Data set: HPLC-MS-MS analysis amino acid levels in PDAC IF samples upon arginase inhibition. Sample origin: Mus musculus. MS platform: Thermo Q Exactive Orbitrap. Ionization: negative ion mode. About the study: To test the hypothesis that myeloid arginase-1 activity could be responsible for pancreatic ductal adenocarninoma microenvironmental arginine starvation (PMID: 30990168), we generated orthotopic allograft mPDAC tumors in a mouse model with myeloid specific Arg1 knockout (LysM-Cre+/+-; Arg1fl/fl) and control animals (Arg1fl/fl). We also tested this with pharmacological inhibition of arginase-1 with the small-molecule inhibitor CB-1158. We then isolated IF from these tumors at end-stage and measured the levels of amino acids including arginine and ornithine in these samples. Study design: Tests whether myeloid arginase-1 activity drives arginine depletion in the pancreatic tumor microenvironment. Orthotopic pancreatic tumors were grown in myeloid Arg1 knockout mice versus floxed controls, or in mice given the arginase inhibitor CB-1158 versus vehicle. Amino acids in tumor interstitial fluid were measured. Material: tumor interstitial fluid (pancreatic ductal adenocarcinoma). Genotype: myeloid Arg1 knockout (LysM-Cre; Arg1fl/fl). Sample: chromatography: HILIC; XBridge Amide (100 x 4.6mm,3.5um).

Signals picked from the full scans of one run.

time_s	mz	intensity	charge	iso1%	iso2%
336	251.1289	7.9e4	-	-	-
336	458.3485	7.7e4	-	-	-
336	209.1181	7.6e4	-	-	-
336	227.1288	6.9e4	-	-	-
336	163.0612	5.9e4	-	-	-
336	242.1396	5.5e4	-	-	-
336	309.2072	5.5e4	-	-	-
336	337.2389	5.1e4	-	-	-
336	112.9224	4.9e4	-	-	-
336	87.0202	4.1e4	-	-	-
336	153.0193	3.6e4	-	-	-
336	243.0086	3.2e4	-	-	-
337	171.1028	4.2e5	1	9	-
337	487.2369	3.1e5	1	22	-
337	355.2238	2.1e5	-	-	-
337	114.0197	2.0e5	-	-	-
337	498.2895	1.5e5	-	-	-
337	257.1759	1.1e5	-	-	-
337	255.1601	7.8e4	-	-	-
337	127.0766	6.4e4	-	-	-
337	349.2385	4.9e4	-	-	-
337	259.1913	4.8e4	-	-	-
337	162.0561	3.9e4	-	-	-
337	254.2207	3.0e4	-	-	-
337	277.2173	2.7e4	-	-	-
339	222.1135	5.7e4	-	-	-
339	331.1918	3.6e4	-	-	-
340	115.0764	6.3e5	1	6	6
340	359.1900	3.1e5	1	19	-
340	79.9575	2.5e5	-	-	-
340	225.1608	1.9e5	-	-	-
340	136.0117	1.3e5	-	-	-
340	80.9654	4.4e4	-	-	-
340	268.1666	4.2e4	-	-	-
340	154.0371	3.6e4	-	-	-
340	321.1380	3.5e4	-	-	-
340	232.9892	3.1e4	-	-	-
340	96.9696	2.9e4	-	-	-
340	164.9863	2.8e4	-	-	-
340	147.0123	2.5e4	-	-	-
341	121.0408	4.1e5	-	-	-
341	361.1802	2.7e5	-	-	-
341	327.0394	8.1e4	-	-	-
341	181.0618	7.2e4	-	-	-
341	141.0224	5.9e4	-	-	-
341	288.1563	5.9e4	-	-	-
341	271.1662	5.4e4	-	-	-
341	175.0248	5.3e4	-	-	-
341	237.0979	5.1e4	-	-	-
341	272.0385	3.9e4	-	-	-
343	91.0303	2.9e5	-	-	-
343	143.9915	2.9e4	-	-	-
343	140.0355	2.0e4	-	-	-
344	267.0275	1.0e5	-	-	-
344	141.0123	6.4e4	-	-	-
346	341.2085	2.2e5	1	20	-
346	183.0663	9.2e4	-	-	-
346	474.2644	7.8e4	-	-	-
346	391.9777	4.5e4	-	-	-
346	398.0317	4.0e4	-	-	-
346	240.1008	3.9e4	-	-	-
346	220.0952	3.4e4	-	-	-
346	245.1181	3.3e4	-	-	-
346	225.1858	3.1e4	-	-	-
346	132.9544	3.0e4	-	-	-
346	204.1240	2.9e4	-	-	-
346	228.1240	2.9e4	-	-	-
346	135.9452	1.8e4	-	-	-
347	254.9816	2.2e5	-	-	-
347	197.0431	1.3e5	-	-	-
347	213.0170	1.1e5	-	-	-
347	307.0673	5.8e4	-	-	-
347	321.1013	5.4e4	-	-	-
347	124.9987	3.8e4	-	-	-
347	160.9355	3.4e4	-	-	-
347	418.0171	3.2e4	-	-	-
347	191.1078	3.2e4	-	-	-
347	323.0776	3.2e4	-	-	-
347	71.0503	3.0e4	-	-	-
347	120.0568	3.0e4	-	-	-
347	99.0199	3.0e4	-	-	-
347	188.9728	2.5e4	-	-	-
347	232.9247	2.3e4	-	-	-
347	117.0557	2.2e4	-	-	-
347	237.0082	2.1e4	-	-	-
347	194.9059	2.0e4	-	-	-
349	464.3149	4.8e5	1	28	-
349	454.2925	1.6e5	1	22	-
349	145.0871	1.5e5	-	-	-
349	125.9002	1.0e5	-	-	-
349	160.0404	9.7e4	-	-	-
349	278.1528	8.9e4	-	-	-
349	109.0407	8.0e4	-	-	-
349	401.2409	7.5e4	-	-	-
349	87.0454	5.1e4	-	-	-
349	136.8631	4.3e4	-	-	-
349	172.9988	3.9e4	-	-	-
349	280.1498	3.5e4	-	-	-
349	260.0598	2.9e4	-	-	-
349	420.3313	2.3e4	-	-	-
